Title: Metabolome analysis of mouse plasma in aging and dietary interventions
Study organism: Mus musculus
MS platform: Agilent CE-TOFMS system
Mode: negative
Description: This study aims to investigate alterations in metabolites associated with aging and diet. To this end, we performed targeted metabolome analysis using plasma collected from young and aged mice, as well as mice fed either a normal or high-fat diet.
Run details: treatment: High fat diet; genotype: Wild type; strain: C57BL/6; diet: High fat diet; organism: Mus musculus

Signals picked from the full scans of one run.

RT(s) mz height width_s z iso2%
1317 61.664 1.6e3 10 - -
1318 121.515 1.8e3 5 - -
1318 124.035 1.8e3 11 - -
1318 122.112 1.5e3 7 - -
1319 61.299 2.2e3 8 - -
1319 121.483 1.9e3 6 - -
1319 121.572 1.8e3 7 - -
1319 696.033 1.4e3 22 - -
1319 96.969 1.4e3 6 - -
1320 106.021 1.7e3 7 - -
1320 120.587 3.6e3 7 - -
1320 58.549 3.0e3 6 - -
1320 118.337 2.2e3 4 - -
1320 682.029 1.8e3 5 - -
1320 118.641 1.7e3 8 - -
1320 61.778 1.5e3 5 - -
1320 150.043 1.3e3 7 - -
1321 58.865 4.1e3 7 - -
1321 124.039 1.4e3 9 - -
1322 682.020 1.9e3 11 - -
1322 123.993 1.8e3 7 - -
1322 121.637 1.7e3 6 - -
1322 194.983 1.7e3 11 - -
1322 92.313 2.6e3 3 - -
1322 62.033 2.4e3 11 - -
1322 121.842 1.6e3 9 - -
1322 144.991 1.5e3 7 - -
1323 60.283 5.8e3 6 - -
1323 60.754 3.1e3 6 - -
1324 60.881 2.7e3 11 - -
1324 121.630 1.7e3 6 - -
1324 61.851 1.4e3 7 - -
1324 118.970 1.9e3 7 - -
1326 58.971 4.6e3 11 - -
1326 120.447 4.3e3 7 - -
1326 121.579 1.8e3 6 - -
1326 121.688 1.6e3 7 - -
1326 94.991 1.5e3 13 - -
1326 61.117 2.7e3 5 - -
1326 118.305 2.2e3 7 - -
1326 61.390 2.1e3 5 - -
1327 58.829 4.3e3 3 - -
1327 120.919 2.8e3 7 - -
1327 106.021 1.4e3 7 - -
1328 120.817 3.0e3 3 - -
1328 117.952 1.5e3 3 - -
1328 60.329 5.4e3 3 - -
1328 61.554 1.9e3 6 - -
1329 120.173 7.8e3 5 - -
1329 58.941 4.7e3 8 - -
1329 61.304 2.0e3 5 - -
1329 61.513 1.8e3 5 - -
1330 61.792 1.5e3 5 - -
1330 122.118 1.4e3 4 - -
1331 61.090 3.1e3 5 - -
1331 118.198 2.0e3 13 - -
1331 150.048 1.5e3 11 - -
1332 60.184 6.7e3 12 - -
1332 120.894 2.7e3 4 - -
1332 60.166 7.1e3 12 - -
1332 118.400 2.0e3 8 - -
1332 144.996 1.5e3 17 - -
1333 60.799 2.9e3 5 - -
1334 61.627 1.7e3 7 - -
1335 58.856 4.5e3 11 - -
1335 65.998 1.3e3 7 - -
1336 59.914 8.1e3 8 - -
1336 121.361 2.2e3 5 - -
1336 61.938 1.3e3 6 - -
1336 92.131 8.1e3 5 - -
1336 60.554 3.8e3 3 - -
1336 121.303 2.3e3 6 - -
1336 92.414 2.2e3 6 - -
1336 62.085 1.4e3 8 - -
1337 60.636 3.5e3 7 - -
1337 61.244 2.3e3 6 - -
1337 61.765 1.7e3 5 - -
1337 61.861 1.4e3 7 - -
1340 58.967 4.5e3 7 - -
1340 60.468 4.5e3 5 - -
1340 120.689 3.4e3 9 - -
1340 123.993 1.9e3 9 - -
1340 92.593 1.4e3 7 - -
1341 106.025 1.7e3 21 - -
1341 61.801 1.4e3 5 - -
1342 119.974 6.9e3 6 - -
1342 58.731 4.3e3 9 - -
1342 134.043 2.4e3 6 - -
1342 61.226 2.3e3 9 - -
1342 61.381 2.0e3 4 - -
1342 121.714 1.5e3 5 - -
1342 60.935 2.7e3 11 - -
1342 118.324 2.2e3 7 - -
1342 121.772 1.7e3 5 - -
1343 59.954 7.6e3 5 - -
1343 60.527 4.1e3 11 - -
1344 118.622 1.8e3 4 - -
1344 61.641 1.7e3 5 - -
1344 121.848 1.6e3 6 - -
1344 60.202 6.8e3 9 - -
